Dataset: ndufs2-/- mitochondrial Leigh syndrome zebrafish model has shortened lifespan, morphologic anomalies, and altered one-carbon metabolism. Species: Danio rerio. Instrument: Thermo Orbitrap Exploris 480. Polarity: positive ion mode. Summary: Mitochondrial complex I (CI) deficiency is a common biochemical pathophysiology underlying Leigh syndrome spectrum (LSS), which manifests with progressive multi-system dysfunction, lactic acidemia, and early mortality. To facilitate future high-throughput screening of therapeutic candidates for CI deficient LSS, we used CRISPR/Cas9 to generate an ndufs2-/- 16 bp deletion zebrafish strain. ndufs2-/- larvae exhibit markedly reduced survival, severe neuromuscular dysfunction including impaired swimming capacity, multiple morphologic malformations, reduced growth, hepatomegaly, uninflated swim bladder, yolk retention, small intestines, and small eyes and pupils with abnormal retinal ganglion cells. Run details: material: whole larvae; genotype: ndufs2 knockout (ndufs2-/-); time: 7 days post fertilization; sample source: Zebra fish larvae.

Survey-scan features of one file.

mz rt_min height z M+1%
544.915 10.48 3.3e5 - -
1154.194 10.48 2.5e5 - -
566.926 10.48 9.8e4 - -
674.929 10.48 9.2e4 - -
484.965 10.48 8.9e4 - -
550.923 10.48 8.1e4 - -
195.123 10.50 2.8e5 - -
100.076 10.52 6.1e5 - -
478.125 10.52 1.9e5 - -
331.055 10.52 9.8e4 - -
967.963 10.52 8.3e4 - -
315.081 10.55 9.3e5 - -
117.102 10.55 8.3e5 1 7
122.082 10.55 2.0e5 - -
1153.892 10.55 8.1e4 - -
150.113 10.57 9.9e5 - -
306.076 10.57 5.6e5 1 10
206.654 10.60 8.7e5 - -
403.133 10.60 2.4e5 1 17
888.073 10.60 1.9e5 - -
505.962 10.62 1.8e6 1 10
365.050 10.62 1.3e6 1 13
136.062 10.62 9.3e5 - -
564.999 10.62 2.4e5 - -
387.032 10.62 2.0e5 - -
543.931 10.62 1.6e5 - -
768.082 10.62 1.3e5 - -
153.041 10.62 1.2e5 - -
316.084 10.62 9.4e4 - -
112.051 10.62 8.0e4 - -
135.085 10.62 7.9e4 - -
505.975 10.64 8.7e5 1 8
746.100 10.64 6.8e5 1 24
527.944 10.64 3.6e5 - -
521.949 10.64 3.0e5 - -
546.989 10.64 2.9e5 1 19
1073.193 10.64 2.7e5 1 39
543.918 10.64 1.2e5 - -
409.014 10.64 8.0e4 - -
156.077 10.67 1.7e6 - -
527.957 10.67 2.5e5 - -
603.939 10.67 1.5e5 - -
406.147 10.67 1.4e5 - -
164.128 10.67 1.0e5 - -
742.203 10.67 9.5e4 - -
1031.351 10.67 8.4e4 - -
175.144 10.69 6.8e5 1 8
309.166 10.69 9.4e4 - -
176.140 10.71 2.8e5 - -
1048.994 10.74 8.1e4 - -
104.071 10.79 1.2e6 - -
90.055 10.79 1.2e6 - -
132.102 10.81 1.3e6 - -
230.150 10.81 2.4e5 - -
192.123 10.86 1.2e6 1 10
142.948 10.86 1.6e5 - -
146.166 10.86 1.1e5 - -
104.071 10.88 1.1e6 - -
132.077 10.91 1.6e6 - -
161.129 10.91 9.3e5 1 8
887.842 10.91 7.9e4 - -
143.118 10.93 1.3e5 - -
126.092 10.93 1.1e5 - -
424.103 10.93 7.8e4 - -
317.183 10.96 1.2e5 - -
172.108 10.96 9.3e4 - -
204.148 10.98 1.8e5 - -
157.061 10.98 1.0e5 - -
158.129 10.98 8.1e4 - -
204.154 11.00 9.0e5 1 4
605.948 11.05 1.3e5 - -
524.012 11.05 9.6e4 - -
214.091 11.05 8.6e4 - -
667.042 11.05 8.4e4 - -
945.739 11.05 7.7e4 - -
90.055 11.08 1.1e6 - -
586.995 11.08 8.5e5 1 22
561.955 11.08 5.4e5 1 12
567.963 11.08 4.9e5 1 12
293.099 11.08 4.2e5 - -
585.961 11.08 4.1e5 1 19
643.945 11.08 3.0e5 1 15
1068.958 11.08 2.6e5 1 39
524.996 11.08 2.6e5 - -
266.160 11.08 2.4e5 - -
601.935 11.08 1.9e5 - -
561.946 11.08 1.9e5 - -
562.995 11.08 1.2e5 - -
583.966 11.08 1.1e5 - -
263.088 11.08 1.0e5 - -
228.157 11.08 8.2e4 - -
607.943 11.08 7.7e4 - -
212.096 11.10 1.7e6 - -
545.981 11.10 1.7e6 1 11
545.968 11.10 1.5e6 1 12
132.102 11.10 1.3e6 - -
183.062 11.10 9.4e5 - -
605.005 11.10 9.3e5 1 16
89.071 11.10 7.2e5 - -
315.081 11.10 5.6e5 1 11
583.937 11.10 3.3e5 - -
567.950 11.10 3.1e5 1 19
1046.991 11.10 2.8e5 1 29
403.133 11.10 1.9e5 1 25
605.919 11.10 1.4e5 - -
431.937 11.10 1.1e5 - -
1090.943 11.10 1.0e5 1 44
1154.595 11.10 8.0e4 - -
638.016 11.10 7.9e4 - -
1068.974 11.10 7.8e4 - -
132.066 11.12 8.0e5 - -
152.057 11.12 2.8e5 - -
665.927 11.12 1.4e5 - -
962.413 11.12 1.0e5 - -
758.223 11.12 8.1e4 - -
227.655 11.15 3.7e5 - -
589.945 11.15 1.4e5 - -
687.909 11.15 1.2e5 - -
466.114 11.15 7.6e4 - -
156.077 11.17 1.2e6 - -
583.924 11.17 1.3e5 - -
250.039 11.17 1.2e5 - -
359.254 11.17 7.5e4 - -
962.079 11.19 2.2e5 - -
640.046 11.19 7.5e4 - -
104.071 11.22 1.1e6 - -
464.082 11.22 2.3e5 - -
887.996 11.24 1.7e5 - -
499.081 11.27 1.7e5 - -
298.188 11.29 2.5e5 1 15
359.257 11.29 1.7e5 - -
220.648 11.31 1.1e6 2 23
185.129 11.31 4.3e5 2 19
440.288 11.31 1.8e5 1 24
888.227 11.31 1.7e5 - -
357.259 11.31 1.2e5 - -
1135.087 11.31 1.2e5 - -
598.069 11.34 9.3e5 1 18
603.025 11.34 7.9e5 - -
625.007 11.34 3.9e5 1 16
618.999 11.34 2.7e5 1 17
426.992 11.34 1.4e5 - -
509.008 11.34 1.2e5 - -
434.986 11.36 2.4e5 - -
422.037 11.36 1.6e5 - -
122.083 11.36 9.0e4 - -
640.981 11.38 2.4e5 1 16
357.243 11.38 1.4e5 - -
646.989 11.38 1.2e5 - -
581.043 11.38 9.0e4 - -
662.963 11.41 1.2e5 - -
604.028 11.41 1.2e5 - -
341.004 11.43 5.5e5 1 6
358.248 11.43 3.4e5 - -
362.986 11.46 1.1e5 - -
194.139 11.48 3.5e5 - -
153.064 11.48 1.6e5 - -
364.100 11.60 8.4e4 - -
116.071 11.65 2.0e6 - -
177.061 11.65 9.2e4 - -
115.087 11.72 3.5e5 - -
961.746 11.72 7.7e4 - -
258.182 11.74 8.3e4 - -
247.167 11.77 1.0e5 - -
144.928 11.79 3.4e5 - -
160.902 11.82 2.7e5 - -
158.922 11.82 1.2e5 - -
180.904 11.84 1.4e5 - -
140.038 11.84 9.3e4 - -
299.977 11.84 8.9e4 - -
962.330 11.86 8.1e4 - -
199.132 11.86 7.5e4 - -
128.954 11.93 1.9e5 - -
164.930 11.93 1.3e5 - -
220.926 11.93 8.6e4 - -
217.155 11.96 7.6e4 - -
146.166 11.98 3.7e5 - -
887.919 11.98 8.2e4 - -
176.140 12.01 2.7e5 - -
172.120 12.01 7.6e4 - -
1049.814 12.03 7.9e4 - -
189.135 12.05 4.0e5 - -
325.161 12.05 3.8e5 1 12
347.143 12.05 1.1e5 - -
118.088 12.13 9.0e4 - -
374.904 12.13 8.2e4 - -
247.166 12.15 6.5e5 1 13
103.087 12.15 1.1e5 - -
393.949 12.15 9.4e4 - -
584.860 12.17 9.3e4 - -
153.064 12.20 1.8e5 - -
207.160 12.20 1.2e5 - -
186.124 12.20 9.6e4 - -
388.024 12.25 2.8e5 - -
403.998 12.25 2.5e5 - -
144.102 12.25 1.6e5 - -
285.193 12.25 1.3e5 - -
419.972 12.25 1.1e5 - -
425.980 12.25 9.9e4 - -
104.071 12.27 1.3e6 - -
366.042 12.27 1.2e6 - -
89.071 12.27 1.0e6 - -
161.129 12.27 9.7e5 - -
260.198 12.27 7.3e5 1 14
464.006 12.27 1.0e5 - -
726.071 12.27 7.5e4 - -
383.131 12.29 1.8e6 1 17
171.150 12.29 1.6e6 - -
147.077 12.29 9.0e5 - -
136.062 12.29 6.6e5 - -
403.133 12.29 3.8e5 - -
887.996 12.29 1.9e5 - -
1049.267 12.29 1.9e5 - -
345.057 12.29 1.8e5 - -
174.076 12.29 1.5e5 - -
164.092 12.29 1.1e5 - -
126.970 12.29 1.1e5 - -
145.097 12.29 1.1e5 - -
1154.193 12.29 1.0e5 - -
180.087 12.29 1.0e5 - -
150.113 12.32 1.1e6 1 11
130.050 12.32 6.7e5 - -
184.074 12.32 5.0e5 - -
344.053 12.32 3.8e5 - -
84.045 12.32 3.4e5 - -
406.057 12.32 3.2e5 - -
961.829 12.32 2.6e5 3 109
1024.157 12.32 1.8e5 - -
122.080 12.32 1.5e5 - -
888.150 12.32 1.4e5 - -
553.132 12.32 1.2e5 - -
562.345 12.32 1.2e5 - -
177.087 12.32 1.1e5 - -
124.059 12.32 1.0e5 - -
80.520 12.32 9.6e4 - -
256.176 12.32 8.2e4 - -
279.160 12.32 7.9e4 - -
315.081 12.34 1.9e6 1 10
681.103 12.34 1.9e6 1 22
286.056 12.34 1.8e6 1 13
293.099 12.34 1.3e6 1 9
210.080 12.34 9.4e5 1 7
166.050 12.34 4.4e5 - -
308.092 12.34 3.8e5 - -
1008.183 12.34 3.5e5 - -
422.037 12.34 2.9e5 - -
156.029 12.34 2.7e5 - -
353.120 12.34 2.4e5 - -
1046.139 12.34 2.3e5 - -
226.181 12.34 2.2e5 - -
962.247 12.34 2.1e5 - -
1134.586 12.34 1.9e5 - -
171.133 12.34 1.9e5 - -
149.024 12.34 1.8e5 - -
400.055 12.34 1.7e5 - -
606.873 12.34 1.5e5 - -
425.141 12.34 1.4e5 - -
383.019 12.34 1.4e5 - -
226.035 12.34 1.4e5 - -
405.073 12.34 1.3e5 - -
361.031 12.34 1.1e5 - -
226.776 12.34 1.1e5 - -
385.074 12.34 1.1e5 - -
743.107 12.34 1.1e5 - -
673.115 12.34 9.8e4 - -
384.014 12.34 9.6e4 - -
188.092 12.34 9.1e4 - -
138.019 12.34 9.0e4 - -
162.132 12.34 8.8e4 - -
123.079 12.34 7.6e4 - -
687.112 12.37 1.7e6 1 23
667.106 12.37 9.4e5 1 23
660.174 12.37 7.3e5 1 33
240.051 12.37 7.2e5 1 16
176.035 12.37 6.0e5 - -
380.131 12.37 4.5e5 - -
222.040 12.37 4.0e5 - -
195.123 12.37 3.2e5 - -
443.152 12.37 3.2e5 1 23
986.201 12.37 3.1e5 1 35
727.044 12.37 2.2e5 - -
102.055 12.37 1.9e5 - -
174.040 12.37 1.7e5 - -
719.059 12.37 1.7e5 - -
1134.886 12.37 1.6e5 - -
438.011 12.37 1.4e5 - -
387.062 12.37 1.4e5 - -
230.248 12.37 1.2e5 - -
140.986 12.37 1.1e5 - -
160.061 12.37 1.1e5 - -
1032.141 12.37 1.1e5 - -
651.133 12.37 1.0e5 - -
184.063 12.37 8.1e4 - -
157.098 12.37 7.5e4 - -
134.081 12.39 1.1e6 - -
703.086 12.39 1.1e6 1 27
689.088 12.39 5.3e5 1 33
322.071 12.39 4.4e5 - -
268.046 12.39 3.2e5 - -
705.062 12.39 2.8e5 1 35
1010.158 12.39 2.6e5 1 46
1049.358 12.39 2.4e5 - -
347.067 12.39 2.1e5 - -
152.035 12.39 2.0e5 - -
345.088 12.39 1.8e5 - -
962.330 12.39 1.4e5 - -
988.176 12.39 1.2e5 - -
360.023 12.39 1.0e5 - -
672.410 12.39 1.0e5 2 97
681.095 12.39 9.9e4 - -
1062.112 12.39 8.7e4 - -
166.098 12.39 8.3e4 - -
492.183 12.39 7.6e4 - -
208.118 12.41 5.1e5 - -
709.094 12.41 3.0e5 1 32
163.133 12.41 2.7e5 - -
1154.495 12.41 1.4e5 - -
1009.186 12.41 1.4e5 - -
250.025 12.41 1.4e5 - -
263.088 12.41 1.1e5 - -
150.055 12.41 8.7e4 - -
1048.115 12.41 7.8e4 - -
382.016 12.44 9.4e5 - -
234.078 12.44 6.4e5 - -
555.148 12.44 6.3e5 - -
136.062 12.44 6.2e5 - -
131.082 12.44 5.0e5 - -
194.118 12.44 4.4e5 - -
344.054 12.44 3.9e5 - -
725.068 12.44 3.3e5 - -
711.070 12.44 2.6e5 - -
961.996 12.44 2.6e5 - -
397.990 12.44 2.3e5 - -
1030.165 12.44 2.2e5 1 39
190.108 12.44 1.9e5 - -
360.027 12.44 1.9e5 - -
367.045 12.44 1.6e5 - -
194.103 12.44 1.5e5 - -
571.122 12.44 1.4e5 - -
1031.806 12.44 1.3e5 - -
331.055 12.44 1.2e5 - -
194.154 12.44 1.0e5 - -
211.138 12.44 7.8e4 - -
173.092 12.44 7.7e4 - -
104.071 12.46 1.4e6 - -
171.113 12.46 5.9e5 - -
741.042 12.46 1.2e5 - -
310.202 12.46 1.1e5 - -
331.154 12.46 1.1e5 - -
189.074 12.46 1.1e5 - -
232.062 12.46 1.0e5 - -
313.144 12.46 9.8e4 - -
152.071 12.46 8.0e4 - -
214.253 12.46 7.9e4 - -
468.184 12.49 9.3e5 1 17
195.123 12.49 2.7e5 - -
961.912 12.49 2.2e5 - -
290.270 12.49 1.3e5 - -
813.212 12.49 1.3e5 - -
887.996 12.49 1.2e5 - -
248.036 12.49 1.2e5 - -
1134.787 12.49 1.1e5 - -
835.194 12.49 1.1e5 - -
1068.121 12.49 8.9e4 - -
84.081 12.51 1.9e6 - -
250.052 12.51 7.3e5 - -
1153.992 12.51 1.8e5 - -
747.050 12.51 9.0e4 - -
367.095 12.51 8.5e4 - -
492.142 12.53 3.2e5 1 27
514.124 12.53 1.9e5 - -
333.170 12.53 1.6e5 - -
270.149 12.53 1.6e5 - -
285.070 12.53 9.2e4 - -
490.153 12.53 8.3e4 - -
731.076 12.53 8.0e4 - -
245.161 12.56 8.5e5 - -
148.110 12.56 6.7e5 - -
388.024 12.56 3.8e5 - -
356.186 12.56 3.2e5 - -
606.371 12.56 2.3e5 - -
239.107 12.56 1.2e5 - -
638.247 12.56 1.2e5 - -
143.082 12.56 7.9e4 - -
1049.450 12.58 2.9e5 - -
403.998 12.58 2.7e5 - -
962.079 12.58 2.4e5 - -
1154.094 12.58 2.2e5 - -
1049.176 12.58 2.1e5 - -
962.330 12.58 1.6e5 - -
1134.686 12.58 1.1e5 - -
214.100 12.58 1.1e5 - -
157.080 12.58 9.7e4 - -
198.161 12.58 9.0e4 - -
660.229 12.58 8.1e4 - -
130.088 12.60 2.0e5 - -
111.092 12.60 1.5e5 - -
1049.541 12.60 1.5e5 - -
175.145 12.60 1.2e5 - -
199.192 12.60 9.8e4 - -
